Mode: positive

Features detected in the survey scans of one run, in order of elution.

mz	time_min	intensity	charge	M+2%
672.077	3.85	5.0e3	-	-
669.751	3.86	1.4e4	3	-
398.762	3.86	8.0e3	-	-
684.431	3.86	1.6e4	3	-
518.084	3.86	1.2e4	-	-
519.071	3.86	1.2e4	2	-
517.832	3.86	1.2e4	2	-
519.322	3.86	1.1e4	-	-
686.080	3.86	9.3e3	-	-
513.825	3.86	6.8e3	-	-
514.809	3.86	5.2e3	-	-
158.961	3.87	7.8e3	-	-
520.318	3.87	5.8e3	-	-
520.562	3.87	5.5e3	-	-
529.092	3.88	1.6e4	-	-
530.328	3.88	1.5e4	-	-
699.103	3.88	1.4e4	3	-
528.837	3.88	1.4e4	2	-
530.077	3.88	1.4e4	2	-
700.758	3.88	9.5e3	3	-
524.833	3.88	6.5e3	-	-
524.583	3.88	5.6e3	2	-
759.569	3.88	9.0e3	-	-
530.574	3.88	8.0e3	-	-
272.933	3.88	7.9e3	-	-
540.096	3.89	2.2e4	-	-
541.333	3.89	2.1e4	-	-
713.780	3.89	1.5e4	3	-
715.430	3.89	9.1e3	3	-
542.324	3.89	8.2e3	-	-
535.587	3.89	6.4e3	-	-
536.827	3.89	5.3e3	2	-
541.086	3.89	1.6e4	2	-
539.840	3.89	1.5e4	2	-
535.837	3.89	6.2e3	-	-
551.099	3.90	2.3e4	-	-
552.091	3.90	2.3e4	2	-
552.339	3.90	2.3e4	-	-
550.851	3.90	2.0e4	2	-
730.104	3.90	9.6e3	3	-
551.602	3.90	6.3e3	-	-
548.087	3.90	5.4e3	-	-
547.833	3.90	5.0e3	-	-
728.453	3.90	1.6e4	3	-
553.581	3.90	9.7e3	-	-
784.580	3.90	8.9e3	-	-
553.331	3.90	8.8e3	2	-
546.595	3.90	8.1e3	2	-
563.095	3.91	2.6e4	2	-
743.134	3.91	1.5e4	3	-
744.782	3.91	1.1e4	3	-
167.013	3.91	1.1e4	-	-
782.564	3.91	9.3e3	1	-
562.609	3.91	8.8e3	-	-
563.847	3.91	7.6e3	-	-
559.091	3.91	6.1e3	-	-
558.837	3.91	5.0e3	-	-
562.109	3.91	3.2e4	-	-
563.348	3.91	2.9e4	-	-
561.858	3.91	2.6e4	2	-
564.340	3.91	1.2e4	2	-
564.591	3.91	1.2e4	-	-
557.853	3.91	8.9e3	-	-
557.602	3.91	7.3e3	-	-
745.459	3.91	6.5e3	-	-
573.617	3.92	1.2e4	-	-
568.853	3.92	1.0e4	-	-
574.857	3.92	1.0e4	-	-
573.117	3.93	4.3e4	-	-
574.353	3.93	3.8e4	-	-
572.865	3.93	3.5e4	2	-
480.337	3.93	3.4e4	1	-
574.104	3.93	3.1e4	2	-
760.582	3.93	2.3e4	-	-
130.967	3.93	2.2e4	-	-
757.803	3.93	1.6e4	3	-
575.346	3.93	1.4e4	-	-
759.794	3.93	1.2e4	3	-
568.605	3.93	8.5e3	2	-
570.096	3.93	6.8e3	-	-
569.847	3.93	6.0e3	2	-
758.810	3.93	5.6e3	-	-
772.483	3.93	1.8e4	3	-
584.626	3.93	1.7e4	-	-
575.600	3.93	1.7e4	-	-
585.864	3.93	1.3e4	-	-
580.854	3.93	8.8e3	2	-
581.100	3.93	7.4e3	-	-
780.547	3.93	7.3e3	-	-
600.856	3.93	6.5e3	-	-
584.123	3.94	5.8e4	-	-
585.360	3.94	4.8e4	-	-
583.872	3.94	4.5e4	2	-
585.111	3.94	4.0e4	2	-
586.352	3.94	1.8e4	2	-
579.868	3.94	1.4e4	-	-
774.136	3.94	1.2e4	3	-
579.612	3.94	1.1e4	2	-
571.347	3.94	5.7e3	-	-
587.837	3.94	5.3e3	-	-
596.368	3.94	5.9e4	-	-
594.876	3.94	5.5e4	2	-
596.621	3.94	3.7e4	-	-
595.632	3.94	2.1e4	-	-
586.606	3.94	2.0e4	-	-
590.869	3.94	1.7e4	-	-
596.870	3.94	1.6e4	-	-
788.808	3.94	1.5e4	3	-
591.372	3.94	5.5e3	-	-
597.612	3.95	2.4e4	-	-
597.362	3.95	2.2e4	2	-
787.160	3.95	2.0e4	3	-
590.620	3.95	1.4e4	2	-
592.112	3.95	1.2e4	1	-
591.862	3.95	8.8e3	2	-
598.843	3.95	6.8e3	-	-
595.875	3.95	6.8e3	-	-
582.355	3.95	6.4e3	-	-
790.797	3.95	5.7e3	-	-
598.592	3.95	5.5e3	2	-
480.698	3.95	5.1e3	-	-
607.375	3.95	7.0e4	-	-
801.833	3.95	2.7e4	3	-
607.876	3.95	2.1e4	-	-
803.490	3.95	1.7e4	3	-
603.116	3.95	1.1e4	-	-
489.304	3.95	1.0e4	-	-
490.497	3.95	8.8e3	-	-
486.101	3.95	8.7e3	-	-
485.897	3.95	6.9e3	-	-
605.884	3.96	6.7e4	2	-
607.124	3.96	5.9e4	2	-
802.163	3.96	3.2e4	-	-
606.638	3.96	2.8e4	-	-
608.367	3.96	2.7e4	2	-
601.881	3.96	2.0e4	-	-
593.366	3.96	7.4e3	-	-
603.368	3.96	7.0e3	-	-
609.849	3.96	6.8e3	-	-
622.613	3.96	6.4e3	-	-
609.597	3.96	5.8e3	2	-
622.858	3.96	5.4e3	2	-
785.582	3.96	5.4e3	-	-
618.130	3.96	6.7e4	2	-
617.645	3.96	3.3e4	-	-
816.505	3.96	2.9e4	3	-
618.881	3.96	2.6e4	-	-
612.885	3.96	2.6e4	-	-
818.161	3.96	1.9e4	3	-
612.631	3.96	1.8e4	2	-
498.113	3.96	1.7e4	-	-
494.903	3.96	1.3e4	-	-
614.123	3.96	1.1e4	-	-
613.870	3.96	1.0e4	2	-
494.705	3.96	9.8e3	-	-
620.126	3.96	8.1e3	-	-
497.522	3.96	7.9e3	-	-
493.712	3.96	6.3e3	-	-
619.625	3.97	3.5e4	-	-
619.375	3.97	2.7e4	2	-
498.313	3.97	1.9e4	-	-
497.319	3.97	1.5e4	-	-
499.110	3.97	1.3e4	-	-
498.509	3.97	1.1e4	-	-
499.504	3.97	9.1e3	-	-
500.299	3.97	7.7e3	-	-
620.854	3.97	7.4e3	-	-
620.605	3.97	7.3e3	2	-
495.106	3.97	7.1e3	-	-
819.820	3.97	6.1e3	3	-
628.652	3.97	4.5e4	-	-
831.182	3.97	3.9e4	3	-
507.114	3.97	3.6e4	-	-
630.378	3.97	3.3e4	2	-
629.889	3.97	2.9e4	-	-
623.889	3.97	2.9e4	-	-
832.833	3.97	2.5e4	3	-
623.637	3.97	2.1e4	2	-
507.317	3.97	2.0e4	-	-
507.907	3.97	1.9e4	-	-
503.711	3.97	1.8e4	-	-
625.129	3.97	1.7e4	-	-
503.508	3.97	1.6e4	-	-
505.926	3.97	1.6e4	-	-
502.720	3.97	1.6e4	-	-
506.329	3.97	1.5e4	-	-
502.517	3.97	1.2e4	-	-
625.380	3.97	1.1e4	-	-
503.913	3.97	1.1e4	-	-
631.612	3.97	9.6e3	2	-
631.134	3.97	9.4e3	-	-
502.921	3.97	8.1e3	-	-
604.365	3.97	7.6e3	-	-
506.706	3.97	7.3e3	-	-
500.099	3.97	6.7e3	-	-
506.524	3.97	6.6e3	-	-
497.903	3.97	5.3e3	-	-
942.174	3.97	5.2e3	-	-
630.634	3.98	4.4e4	-	-
516.120	3.98	3.1e4	-	-
